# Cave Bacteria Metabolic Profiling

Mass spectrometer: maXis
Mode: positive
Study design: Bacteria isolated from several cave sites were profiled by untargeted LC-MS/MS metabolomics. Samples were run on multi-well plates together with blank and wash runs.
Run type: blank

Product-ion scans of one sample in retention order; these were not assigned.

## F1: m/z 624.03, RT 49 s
329.96, 3;
331.95, 3;
393.97, 3;
413.98, 4;
415.97, 2;
475.99, 5;
477.99, 5;
540.00, 11;
541.01, 2;
558.02, 5;
622.03, 100;
624.03, 3

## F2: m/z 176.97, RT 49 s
48.29, 4;
89.98, 9;
90.48, 28;
91.98, 4;
98.00, 4;
99.00, 4;
99.49, 36;
100.49, 7;
100.50, 5;
100.75, 4;
101.00, 20;
102.95, 10;
107.00, 20;
108.45, 4;
108.49, 100;
109.49, 11;
109.99, 4;
110.99, 5;
114.91, 4;
116.01, 46;
116.50, 5;
117.00, 18;
117.50, 31;
118.00, 7;
118.50, 4;
119.50, 4;
125.01, 7;
126.01, 4;
126.05, 5;
129.49, 5;
132.00, 4;
137.00, 6;
137.11, 5;
137.50, 5;
138.50, 4;
146.01, 6

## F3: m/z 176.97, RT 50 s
45.50, 6;
58.08, 5;
61.28, 7;
73.00, 5;
90.48, 31;
91.48, 11;
98.00, 9;
99.49, 35;
99.99, 5;
100.49, 14;
101.00, 23;
101.49, 6;
105.90, 6;
107.00, 28;
107.50, 6;
108.00, 6;
108.47, 6;
108.49, 100;
108.99, 6;
109.49, 13;
116.01, 51;
116.51, 10;
117.00, 5;
117.48, 7;
117.50, 49;
118.00, 9;
120.01, 5;
125.01, 6;
129.49, 9;
130.49, 7;
134.02, 5;
137.00, 10;
146.01, 16;
148.01, 6;
150.96, 6;
152.97, 5

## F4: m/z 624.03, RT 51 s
393.97, 3;
415.97, 2;
455.99, 4;
475.99, 3;
477.99, 5;
540.01, 15;
558.02, 6;
622.03, 100;
624.03, 3

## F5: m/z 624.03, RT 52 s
331.95, 3;
351.96, 2;
393.97, 4;
413.98, 4;
415.97, 3;
455.99, 4;
475.99, 4;
477.99, 8;
540.00, 17;
541.01, 3;
558.02, 4;
622.03, 100;
624.03, 3

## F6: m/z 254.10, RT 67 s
84.62, 6;
101.92, 16;
102.93, 7;
111.89, 6;
116.06, 8;
116.94, 6;
119.95, 8;
120.96, 6;
130.93, 7;
132.96, 20;
133.03, 7;
134.96, 100;
137.01, 6;
148.96, 9;
150.95, 20;
152.97, 15;
158.95, 6;
159.91, 7;
162.05, 8;
164.12, 8;
166.97, 6;
168.95, 7;
172.09, 6;
176.10, 6;
176.95, 6;
177.11, 6;
178.95, 27;
179.99, 6;
186.95, 7;
192.88, 7;
192.96, 8;
197.99, 8;
214.94, 6;
215.34, 6;
217.07, 6;
234.08, 8

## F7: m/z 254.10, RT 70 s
68.10, 6;
96.57, 8;
106.08, 6;
118.93, 7;
120.94, 9;
121.07, 6;
130.95, 6;
132.95, 8;
132.96, 9;
134.96, 100;
136.93, 13;
140.11, 7;
148.95, 6;
150.75, 6;
150.95, 14;
152.96, 17;
153.96, 7;
157.01, 6;
164.12, 7;
167.54, 10;
172.10, 6;
172.13, 7;
176.91, 5;
177.91, 6;
178.95, 15;
179.90, 6;
180.06, 5;
187.10, 6;
189.00, 6;
189.94, 7;
192.14, 6;
196.96, 12;
213.02, 6;
224.00, 6;
229.04, 7;
235.12, 5

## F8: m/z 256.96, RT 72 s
69.16, 5;
79.08, 5;
80.30, 5;
90.45, 6;
101.92, 6;
103.91, 5;
108.50, 5;
118.02, 5;
119.93, 7;
132.94, 7;
133.96, 5;
134.93, 5;
134.96, 100;
135.96, 10;
136.95, 5;
145.93, 5;
150.95, 8;
151.92, 5;
152.97, 16;
153.96, 5;
154.97, 5;
160.95, 5;
165.89, 6;
166.98, 5;
168.96, 8;
176.91, 8;
178.91, 5;
178.95, 17;
178.98, 7;
181.01, 5;
184.07, 5;
196.96, 7;
198.91, 8;
200.04, 5;
212.92, 5;
237.16, 5

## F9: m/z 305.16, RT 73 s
61.78, 13;
101.92, 9;
117.30, 10;
119.00, 12;
119.09, 10;
136.70, 10;
136.95, 10;
144.11, 9;
144.94, 10;
146.96, 12;
148.00, 9;
149.00, 14;
150.95, 10;
159.04, 9;
165.01, 27;
166.01, 16;
168.08, 10;
168.91, 9;
169.97, 13;
174.09, 9;
176.94, 9;
179.00, 10;
185.00, 13;
197.02, 10;
197.97, 9;
198.93, 15;
206.97, 11;
207.04, 12;
232.87, 9;
243.03, 10;
246.93, 13;
247.06, 10;
255.04, 11;
303.17, 10;
305.16, 100;
305.23, 14

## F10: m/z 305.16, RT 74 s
47.22, 8;
105.92, 7;
116.19, 9;
119.00, 15;
120.94, 9;
121.00, 10;
131.00, 8;
131.06, 7;
137.01, 24;
139.01, 8;
147.00, 21;
147.08, 8;
148.00, 8;
149.01, 9;
150.95, 10;
153.95, 9;
154.90, 7;
159.99, 8;
162.97, 7;
165.01, 28;
166.01, 13;
166.92, 10;
168.92, 15;
169.92, 9;
176.01, 7;
181.95, 7;
183.14, 7;
204.87, 7;
205.01, 10;
205.07, 8;
209.60, 7;
225.01, 15;
225.16, 7;
227.11, 8;
266.92, 8;
305.16, 100

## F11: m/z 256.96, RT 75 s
54.41, 3;
59.48, 4;
82.74, 4;
86.25, 4;
101.95, 4;
102.93, 5;
120.94, 3;
124.12, 3;
132.94, 6;
134.96, 100;
134.99, 4;
135.96, 5;
136.95, 6;
138.98, 4;
148.55, 5;
150.95, 10;
152.69, 3;
152.97, 21;
160.95, 7;
161.19, 4;
162.98, 4;
163.89, 5;
164.93, 4;
168.96, 4;
173.05, 4;
176.91, 6;
176.97, 3;
178.91, 5;
178.95, 22;
189.02, 4;
196.96, 8;
198.94, 5;
207.15, 4;
214.87, 4;
214.97, 3;
256.88, 3

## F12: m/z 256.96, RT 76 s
45.26, 4;
78.08, 5;
86.40, 4;
90.71, 4;
102.93, 4;
104.19, 5;
118.93, 4;
119.93, 5;
129.43, 5;
132.94, 4;
132.96, 5;
133.96, 13;
134.96, 100;
136.96, 7;
150.95, 12;
152.97, 6;
153.00, 4;
161.89, 6;
163.88, 4;
164.89, 5;
168.69, 5;
169.97, 5;
176.91, 6;
178.82, 4;
178.91, 6;
178.95, 22;
180.91, 5;
190.55, 5;
192.99, 7;
194.92, 6;
195.97, 4;
196.91, 5;
196.96, 12;
197.02, 4;
199.98, 4;
236.00, 4

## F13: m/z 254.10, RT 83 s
97.26, 9;
98.97, 9;
101.12, 8;
101.93, 10;
111.08, 10;
132.94, 13;
132.96, 12;
134.96, 100;
134.98, 8;
137.04, 11;
138.03, 11;
141.96, 8;
142.95, 12;
148.95, 11;
149.08, 9;
150.95, 19;
152.01, 11;
152.97, 15;
154.98, 9;
155.98, 8;
161.89, 13;
162.97, 9;
168.92, 10;
170.45, 8;
172.10, 55;
173.10, 8;
174.55, 8;
176.91, 15;
178.91, 8;
178.95, 8;
179.00, 10;
180.98, 13;
194.47, 10;
196.92, 10;
199.02, 10;
230.96, 8

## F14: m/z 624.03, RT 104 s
289.94, 2;
331.95, 2;
393.97, 3;
413.98, 3;
415.97, 3;
455.99, 3;
475.99, 3;
477.99, 6;
540.01, 16;
541.01, 2;
558.01, 6;
622.03, 100;
624.04, 3

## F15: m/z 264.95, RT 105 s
91.29, 7;
97.99, 8;
100.10, 9;
104.91, 8;
109.05, 8;
136.54, 8;
140.04, 8;
140.97, 7;
141.02, 8;
142.69, 7;
142.95, 100;
143.95, 7;
144.95, 38;
145.95, 9;
146.48, 9;
147.12, 10;
154.09, 8;
154.99, 10;
158.98, 8;
160.95, 14;
162.96, 7;
166.12, 7;
180.06, 8;
185.14, 7;
186.94, 16;
186.99, 7;
188.94, 7;
188.99, 8;
195.14, 9;
199.14, 8;
204.96, 11;
218.96, 9;
229.06, 7;
235.09, 8;
247.97, 9;
265.16, 8

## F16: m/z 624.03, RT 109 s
393.97, 3;
413.98, 3;
415.97, 2;
455.99, 3;
475.99, 3;
477.99, 5;
540.01, 14;
558.01, 5;
622.03, 100;
624.04, 3

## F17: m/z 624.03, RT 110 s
331.95, 2;
393.97, 5;
413.97, 3;
415.97, 3;
455.99, 3;
475.99, 4;
477.99, 5;
540.01, 14;
541.00, 2;
558.02, 5;
622.03, 100;
624.03, 3

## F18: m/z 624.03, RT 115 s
331.95, 3;
351.96, 3;
393.97, 3;
413.97, 3;
415.97, 3;
455.99, 3;
476.00, 4;
477.99, 7;
540.01, 16;
558.02, 7;
622.03, 100;
624.03, 2

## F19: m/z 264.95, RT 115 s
105.07, 11;
111.05, 9;
123.02, 9;
123.98, 9;
125.02, 11;
127.93, 9;
141.01, 8;
142.95, 100;
143.94, 9;
144.95, 37;
145.95, 9;
146.13, 8;
146.95, 7;
158.01, 9;
158.95, 7;
161.01, 8;
161.13, 8;
162.96, 10;
171.92, 9;
175.92, 7;
177.07, 11;
180.99, 9;
182.94, 9;
185.98, 8;
186.94, 15;
188.93, 7;
192.99, 7;
193.09, 8;
194.96, 9;
198.02, 9;
204.95, 9;
206.95, 16;
221.20, 10;
263.08, 8;
265.15, 13;
265.21, 8

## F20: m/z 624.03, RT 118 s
393.97, 5;
413.98, 3;
415.97, 3;
455.99, 3;
475.99, 4;
477.99, 6;
540.01, 14;
558.02, 6;
622.03, 100;
624.04, 2

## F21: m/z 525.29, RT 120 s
102.69, 10;
120.99, 10;
157.94, 10;
184.93, 10;
187.12, 11;
203.98, 13;
230.97, 9;
258.96, 14;
260.98, 10;
265.03, 13;
274.06, 9;
276.95, 10;
280.88, 11;
282.95, 12;
286.15, 9;
297.04, 10;
297.14, 10;
303.08, 11;
315.16, 11;
316.95, 10;
325.94, 12;
343.17, 9;
348.86, 10;
363.10, 13;
369.13, 9;
373.10, 9;
392.12, 10;
401.53, 12;
407.05, 9;
414.49, 9;
428.13, 10;
438.68, 9;
475.98, 9;
486.09, 11;
525.29, 100;
525.40, 9

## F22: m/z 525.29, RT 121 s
49.86, 11;
124.78, 7;
132.09, 10;
158.08, 7;
172.09, 7;
178.98, 8;
180.90, 8;
182.97, 8;
210.16, 10;
216.91, 7;
229.04, 7;
244.09, 7;
250.93, 8;
255.10, 8;
265.11, 8;
284.09, 7;
286.91, 8;
289.14, 8;
290.13, 10;
311.71, 9;
316.00, 7;
321.20, 7;
322.85, 7;
323.92, 8;
332.22, 8;
366.98, 9;
373.20, 12;
389.16, 8;
389.18, 7;
409.62, 9;
427.19, 7;
443.24, 8;
458.08, 7;
522.32, 7;
525.19, 13;
525.29, 100

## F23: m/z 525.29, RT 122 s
140.08, 8;
165.17, 9;
172.10, 12;
172.98, 7;
175.91, 7;
186.12, 8;
186.98, 8;
230.97, 8;
240.00, 8;
248.96, 8;
249.97, 8;
258.88, 8;
259.14, 8;
260.03, 7;
281.12, 7;
283.18, 8;
298.14, 7;
308.08, 8;
308.61, 7;
309.17, 7;
310.11, 9;
317.17, 8;
331.01, 8;
333.03, 7;
333.16, 7;
334.96, 9;
354.88, 7;
370.98, 7;
371.10, 7;
372.07, 7;
382.96, 7;
386.13, 7;
410.09, 7;
459.76, 8;
525.29, 100;
525.37, 9

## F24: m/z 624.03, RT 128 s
274.93, 2;
289.94, 2;
291.94, 2;
331.95, 2;
393.97, 3;
413.98, 5;
415.98, 3;
455.99, 4;
457.98, 2;
475.99, 6;
477.99, 5;
540.00, 15;
558.02, 6;
622.03, 100;
624.03, 2

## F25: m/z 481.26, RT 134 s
94.33, 11;
115.09, 7;
130.09, 8;
162.01, 6;
169.10, 6;
172.10, 13;
181.03, 6;
185.96, 7;
186.11, 5;
190.06, 6;
192.00, 6;
211.01, 7;
212.10, 6;
232.97, 6;
239.51, 7;
241.32, 6;
244.26, 5;
254.11, 12;
254.14, 6;
255.10, 10;
285.13, 6;
293.17, 6;
294.19, 7;
298.03, 7;
309.10, 7;
329.23, 7;
331.11, 6;
331.75, 5;
334.16, 7;
343.13, 6;
376.79, 6;
405.16, 6;
443.15, 6;
481.26, 100;
481.35, 6;
481.39, 9

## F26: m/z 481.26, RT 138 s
93.07, 7;
111.43, 7;
133.79, 10;
137.13, 10;
141.95, 7;
167.08, 7;
172.10, 8;
177.02, 8;
184.99, 8;
197.99, 9;
241.08, 8;
243.24, 10;
254.11, 13;
267.36, 8;
272.17, 8;
284.95, 12;
291.16, 9;
308.15, 8;
309.25, 8;
317.23, 8;
325.18, 13;
335.22, 8;
341.13, 10;
343.14, 9;
343.18, 8;
344.18, 8;
345.18, 10;
361.25, 9;
373.27, 8;
374.31, 8;
405.16, 8;
428.12, 8;
476.80, 8;
478.29, 8;
481.15, 10;
481.26, 100

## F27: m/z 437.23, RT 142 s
98.99, 12;
100.97, 10;
107.09, 11;
127.90, 10;
137.06, 9;
143.08, 9;
146.07, 8;
152.09, 9;
163.00, 9;
166.09, 8;
172.10, 8;
185.11, 8;
187.03, 9;
193.22, 9;
207.15, 8;
208.07, 9;
217.05, 9;
253.09, 9;
262.25, 9;
287.16, 8;
301.17, 9;
303.15, 8;
325.82, 8;
333.18, 8;
335.47, 9;
349.24, 9;
358.81, 9;
359.23, 8;
375.25, 8;
391.28, 8;
420.25, 9;
421.35, 8;
435.22, 11;
435.35, 8;
435.40, 8;
437.24, 100

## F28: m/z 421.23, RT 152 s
104.94, 9;
146.98, 12;
148.98, 14;
158.08, 8;
163.10, 8;
174.09, 10;
184.89, 9;
190.11, 8;
197.10, 8;
203.05, 10;
205.13, 13;
219.22, 9;
221.05, 12;
226.31, 9;
246.18, 8;
251.17, 9;
265.22, 10;
267.12, 8;
279.15, 10;
292.06, 10;
293.15, 9;
302.18, 8;
313.17, 8;
313.95, 8;
321.14, 11;
338.53, 9;
341.21, 14;
349.20, 11;
358.11, 8;
363.15, 8;
366.07, 8;
375.36, 10;
399.07, 9;
419.31, 9;
420.86, 8;
421.22, 100

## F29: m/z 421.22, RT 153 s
52.34, 10;
105.71, 10;
149.03, 15;
149.14, 10;
157.79, 12;
157.99, 10;
166.06, 10;
172.10, 9;
172.13, 12;
172.95, 13;
173.08, 11;
181.15, 9;
191.04, 10;
217.85, 15;
236.11, 11;
250.11, 10;
260.16, 11;
260.94, 15;
263.18, 12;
267.12, 19;
279.22, 11;
297.27, 11;
303.07, 14;
305.21, 12;
342.21, 10;
345.19, 10;
353.19, 14;
360.21, 11;
361.24, 10;
365.15, 11;
377.23, 15;
378.10, 12;
379.20, 13;
408.93, 13;
419.33, 19;
421.22, 100

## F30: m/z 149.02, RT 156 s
49.03, 6;
78.55, 5;
105.95, 58;
107.07, 6;
117.85, 5;
119.91, 6;
121.03, 14;
123.93, 7;
123.97, 100;
124.97, 9;
132.07, 4;
133.96, 35;
135.89, 5;
149.02, 6

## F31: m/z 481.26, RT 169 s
96.09, 6;
103.43, 6;
118.09, 7;
128.07, 6;
139.07, 7;
139.22, 7;
149.04, 6;
160.13, 6;
172.10, 5;
179.02, 5;
184.89, 5;
186.11, 10;
193.16, 5;
209.11, 7;
223.06, 7;
227.02, 6;
240.08, 6;
242.85, 6;
256.27, 5;
260.08, 5;
275.10, 5;
280.17, 6;
307.22, 6;
343.22, 10;
344.22, 5;
346.80, 5;
353.25, 6;
361.27, 6;
376.30, 5;
461.52, 6;
478.43, 6;
479.24, 6;
479.33, 13;
479.43, 6;
480.91, 6;
481.26, 100

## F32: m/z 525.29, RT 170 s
96.32, 8;
100.20, 6;
123.12, 7;
158.08, 7;
162.98, 7;
164.93, 9;
175.15, 8;
177.11, 8;
184.89, 11;
196.34, 7;
224.40, 9;
241.09, 7;
254.10, 11;
263.24, 6;
283.26, 7;
303.18, 7;
306.30, 6;
327.00, 7;
357.13, 6;
364.16, 7;
366.33, 7;
385.05, 7;
395.23, 7;
436.25, 6;
455.23, 7;
464.80, 8;
477.31, 6;
510.33, 9;
522.60, 36;
523.26, 6;
523.30, 14;
523.60, 16;
523.72, 8;
525.29, 100;
525.36, 8;
525.52, 8

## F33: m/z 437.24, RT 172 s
50.59, 6;
81.98, 6;
103.96, 7;
127.96, 5;
133.10, 6;
161.09, 5;
164.99, 7;
167.13, 6;
172.10, 5;
181.16, 6;
185.12, 6;
192.80, 7;
201.09, 6;
226.27, 6;
233.04, 5;
243.21, 5;
269.00, 6;
273.38, 6;
289.21, 5;
294.89, 5;
299.03, 5;
307.19, 5;
358.20, 6;
361.33, 7;
362.31, 7;
371.25, 5;
375.23, 6;
376.25, 6;
389.23, 6;
409.81, 5;
418.31, 5;
435.30, 7;
435.44, 5;
437.19, 11;
437.24, 100;
437.32, 8

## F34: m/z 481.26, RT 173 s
107.09, 6;
123.12, 5;
172.02, 5;
173.10, 5;
181.20, 5;
185.12, 5;
185.88, 6;
213.14, 5;
217.12, 6;
234.13, 7;
243.08, 5;
286.70, 5;
289.25, 6;
300.17, 7;
317.26, 5;
321.25, 5;
321.33, 5;
324.22, 5;
341.21, 5;
342.18, 5;
345.47, 5;
349.30, 6;
386.34, 5;
387.35, 5;
402.39, 5;
414.28, 5;
417.15, 6;
419.24, 10;
464.27, 7;
475.32, 8;
478.43, 6;
479.25, 9;
479.33, 7;
481.15, 7;
481.26, 100;
481.46, 6

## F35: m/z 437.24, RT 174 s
48.70, 7;
95.09, 7;
106.07, 8;
121.97, 5;
130.08, 7;
131.09, 6;
141.94, 6;
158.95, 14;
159.14, 6;
160.92, 5;
160.95, 10;
185.01, 5;
187.37, 5;
200.12, 6;
202.13, 6;
215.11, 5;
215.21, 5;
236.97, 5;
242.15, 7;
242.28, 5;
247.94, 7;
287.26, 5;
294.19, 5;
302.17, 6;
323.17, 7;
335.27, 6;
351.25, 6;
356.27, 6;
370.90, 6;
381.37, 6;
393.39, 7;
430.21, 7;
437.18, 5;
437.24, 100;
437.29, 6;
437.31, 9

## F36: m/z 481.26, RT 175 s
149.03, 7;
167.14, 6;
168.90, 6;
172.10, 9;
175.02, 6;
175.10, 6;
185.15, 6;
188.72, 5;
191.19, 6;
197.24, 5;
210.97, 6;
217.07, 7;
226.98, 6;
252.89, 7;
257.11, 6;
263.24, 6;
275.79, 6;
285.17, 7;
309.16, 8;
315.19, 5;
319.91, 6;
343.22, 7;
347.25, 5;
364.18, 6;
366.16, 6;
371.80, 6;
377.26, 6;
409.76, 6;
413.26, 6;
421.40, 6;
444.43, 7;
461.43, 8;
481.26, 100;
481.32, 9;
481.34, 8;
481.51, 5

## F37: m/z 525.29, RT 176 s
163.14, 6;
169.96, 6;
172.10, 6;
182.12, 7;
184.89, 6;
185.90, 6;
185.98, 6;
189.02, 7;
190.11, 7;
207.23, 8;
230.13, 7;
237.12, 7;
239.08, 8;
320.27, 6;
349.17, 6;
349.21, 7;
357.24, 6;
359.31, 6;
387.24, 6;
395.31, 6;
421.23, 7;
423.26, 6;
424.30, 6;
431.23, 7;
459.44, 7;
480.52, 7;
482.38, 7;
486.36, 6;
522.40, 10;
522.51, 8;
522.60, 27;
523.27, 8;
523.48, 11;
523.51, 7;
523.60, 22;
525.29, 100

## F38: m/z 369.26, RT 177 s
49.31, 8;
83.26, 9;
105.07, 9;
111.05, 8;
126.09, 8;
127.31, 7;
129.06, 15;
141.95, 8;
147.07, 7;
149.10, 10;
150.09, 8;
159.12, 8;
162.92, 8;
162.97, 7;
165.00, 9;
170.91, 8;
171.12, 9;
179.01, 8;
184.89, 13;
197.86, 7;
199.96, 8;
201.98, 7;
225.18, 7;
268.12, 8;
268.27, 10;
292.04, 6;
324.31, 9;
324.34, 13;
325.22, 9;
327.22, 10;
367.27, 7;
369.20, 8;
369.26, 100;
369.38, 10;
369.43, 16;
369.47, 9

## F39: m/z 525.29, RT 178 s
123.12, 6;
126.97, 5;
141.03, 6;
162.91, 7;
163.90, 6;
172.02, 6;
172.09, 7;
177.16, 8;
180.98, 7;
181.34, 6;
184.98, 6;
201.04, 6;
238.06, 7;
252.88, 8;
258.03, 6;
283.40, 6;
299.35, 9;
303.15, 6;
311.13, 6;
314.86, 6;
319.12, 6;
333.13, 6;
341.99, 7;
348.93, 6;
385.27, 9;
422.20, 6;
435.85, 6;
477.83, 6;
522.60, 34;
523.27, 8;
523.32, 6;
523.38, 6;
523.60, 18;
525.29, 100;
525.44, 10;
525.60, 5

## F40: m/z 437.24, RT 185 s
78.81, 7;
107.03, 7;
109.07, 7;
109.11, 8;
123.12, 6;
131.09, 7;
132.99, 7;
139.11, 8;
140.07, 9;
148.68, 7;
158.95, 21;
163.14, 10;
165.25, 7;
170.95, 8;
184.11, 7;
184.89, 21;
185.90, 6;
186.23, 8;
193.12, 8;
213.02, 7;
238.18, 7;
241.11, 7;
252.12, 7;
257.16, 6;
262.16, 6;
280.79, 7;
282.22, 7;
287.14, 7;
316.93, 7;
323.22, 6;
360.31, 7;
372.17, 6;
375.25, 7;
416.91, 7;
435.33, 11;
437.23, 100
